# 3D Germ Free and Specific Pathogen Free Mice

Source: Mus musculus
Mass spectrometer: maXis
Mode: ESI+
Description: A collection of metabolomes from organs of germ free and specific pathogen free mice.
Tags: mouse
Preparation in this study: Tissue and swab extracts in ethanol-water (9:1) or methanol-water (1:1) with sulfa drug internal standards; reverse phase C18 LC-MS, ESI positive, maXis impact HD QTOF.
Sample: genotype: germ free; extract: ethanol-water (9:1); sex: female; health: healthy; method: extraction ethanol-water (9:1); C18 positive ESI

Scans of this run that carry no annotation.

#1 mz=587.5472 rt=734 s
90.9775:157 177.0650:87 178.1087:95 215.0642:91 216.9255:180 238.9319:112 250.8798:105 345.1579:95 383.9954:118 398.8212:85 470.3218:87 543.3688:103 559.4303:87 567.3522:106 585.1988:89 585.3767:159 585.5306:106 587.5466:999

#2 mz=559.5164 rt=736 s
115.0740:115 135.0035:104 184.8895:94 226.9522:100 249.0353:102 270.1044:115 287.9970:138 314.9851:102 331.1877:107 429.1840:96 437.1896:125 513.2804:130 513.3457:130 515.3181:175 547.6129:115 555.3809:105 557.4337:104 559.5182:999

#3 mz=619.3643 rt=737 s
85.0975:127 109.1017:136 133.0359:164 205.1104:190 217.9278:146 218.9179:116 236.0952:134 246.9535:143 250.0243:116 285.0393:178 291.2310:127 513.8703:134 545.3728:132 606.4854:123 616.5798:160 617.3915:143 617.5734:136 619.3666:999

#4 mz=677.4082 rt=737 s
120.9319:106 159.8188:118 181.9442:144 198.8753:108 268.8675:137 312.0376:161 326.9469:125 332.9770:116 371.1568:161 427.3408:140 437.1852:106 546.4131:152 631.3843:152 643.2324:171 654.5954:116 675.4471:289 675.5206:125 677.4082:999

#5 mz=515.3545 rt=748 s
115.9605:127 135.0080:125 180.1192:142 255.1199:138 256.2626:173 269.1347:151 275.9836:127 283.2640:208 288.1519:125 333.8225:145 359.0594:145 381.8017:127 427.2831:129 473.2797:129 512.5209:134 513.4147:357 513.5048:239 515.3517:999

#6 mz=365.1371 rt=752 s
146.1402:770 162.0523:675 183.1856:688 196.0852:823 232.8996:999 270.1573:338 277.1912:810 278.1121:648 363.2008:607 365.1372:675

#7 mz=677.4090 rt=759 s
87.0471:150 107.0850:127 115.9610:124 174.0527:124 191.8992:141 197.1167:134 271.1549:141 289.1190:117 304.9873:124 317.9247:129 321.1476:115 495.2620:122 555.9590:124 620.4704:145 631.4081:195 674.5263:122 675.4874:235 677.4052:999

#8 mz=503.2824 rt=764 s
90.9718:121 163.0007:119 171.1452:133 184.8859:125 200.0627:112 224.8902:116 299.1541:112 367.0586:169 372.4482:110 415.0974:119 435.2169:102 445.2853:119 457.2763:290 494.8395:112 501.3033:99 501.3773:176 501.4529:108 503.2772:999

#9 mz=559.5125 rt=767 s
150.9309:105 184.8858:105 197.1149:146 198.9949:92 216.9180:92 226.9519:183 238.9524:117 241.1452:107 279.1186:123 297.1209:125 323.8686:119 355.9607:119 445.8332:115 457.2888:123 467.2426:117 515.3176:312 547.2983:113 559.5134:999

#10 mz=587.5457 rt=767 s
162.9950:98 175.0176:90 192.9177:85 216.9184:168 226.9501:160 300.8882:82 387.1242:93 427.2976:100 439.1220:93 459.3528:140 463.3321:87 470.9581:87 511.4687:110 551.3329:83 553.8470:83 554.3617:98 585.5130:88 587.5449:999

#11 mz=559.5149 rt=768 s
90.9772:128 158.9649:137 162.0500:145 164.0272:111 186.9949:124 217.9241:120 226.9480:111 249.1064:107 311.3675:141 321.1488:107 321.8082:147 329.2068:135 358.1436:133 373.4453:116 458.3357:128 513.3278:151 557.2774:139 559.5147:999

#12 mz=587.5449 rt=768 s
52.9851:145 90.9766:257 142.9392:142 158.9574:180 197.0985:128 217.9329:142 219.0612:121 243.9504:191 264.9208:147 305.2871:161 336.2703:138 357.2248:124 503.2755:152 541.4229:131 566.2953:128 585.4568:187 585.8610:126 587.5420:999

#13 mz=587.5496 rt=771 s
175.0136:152 176.0618:110 177.1184:189 216.9192:210 228.9574:114 235.1254:149 246.9290:114 265.1489:112 266.9516:119 289.9033:131 325.8989:117 344.2179:142 489.3203:154 522.2825:112 584.3795:177 584.8832:131 585.4603:119 587.5524:999

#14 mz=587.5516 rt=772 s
90.9760:155 158.9687:121 175.0139:115 226.1541:126 226.9519:296 228.9519:128 238.8962:104 252.9634:107 303.0776:124 329.9673:130 347.1272:104 355.0720:121 399.1369:117 415.2494:111 445.2918:119 451.9061:102 522.4789:124 587.5530:999

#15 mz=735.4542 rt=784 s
87.0470:131 113.1292:87 184.0716:999 185.0764:123 399.2394:79 415.2081:79 418.2556:81 423.7864:98 429.2712:107 538.4032:77 596.4878:100 597.4796:74 667.4042:95 682.0321:103 695.4528:109 733.4419:81 733.5550:87 735.4474:542

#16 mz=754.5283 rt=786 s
86.0979:93 125.0033:67 146.9819:80 166.0583:56 183.9960:81 184.0726:999 185.0762:97 197.7642:67 203.1226:68 313.2625:81 329.2012:77 365.2716:73 390.2776:76 537.3902:61 549.4919:61 571.4816:104 573.4778:60 728.5986:83

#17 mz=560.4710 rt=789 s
87.9284:969 109.0667:746 216.9318:686 222.0028:612 226.9486:999 311.2046:612 378.9534:880 418.9187:716 457.2842:731 487.4140:776 513.4031:701 515.3150:820 535.4805:597 544.5111:537 551.0525:507 557.4639:507 558.4734:761 558.5144:850

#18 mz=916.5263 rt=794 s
185.0786:57 328.8943:57 362.9213:59 367.6571:58 498.8899:57 597.4861:89 598.4807:67 710.7812:57 719.5153:58 721.4772:210 722.4675:110 779.5643:56 780.5508:999 781.5483:687 782.5591:130 804.5447:163 806.5548:57 848.5505:77

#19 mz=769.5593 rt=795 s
157.0689:81 184.0730:875 185.0781:89 226.9499:95 430.9063:85 583.5462:84 626.5154:175 627.5395:127 721.4734:206 722.4832:122 754.5335:230 755.5305:189 755.6239:90 758.5674:999 759.5675:391 760.5784:144 766.5708:94 767.5642:144
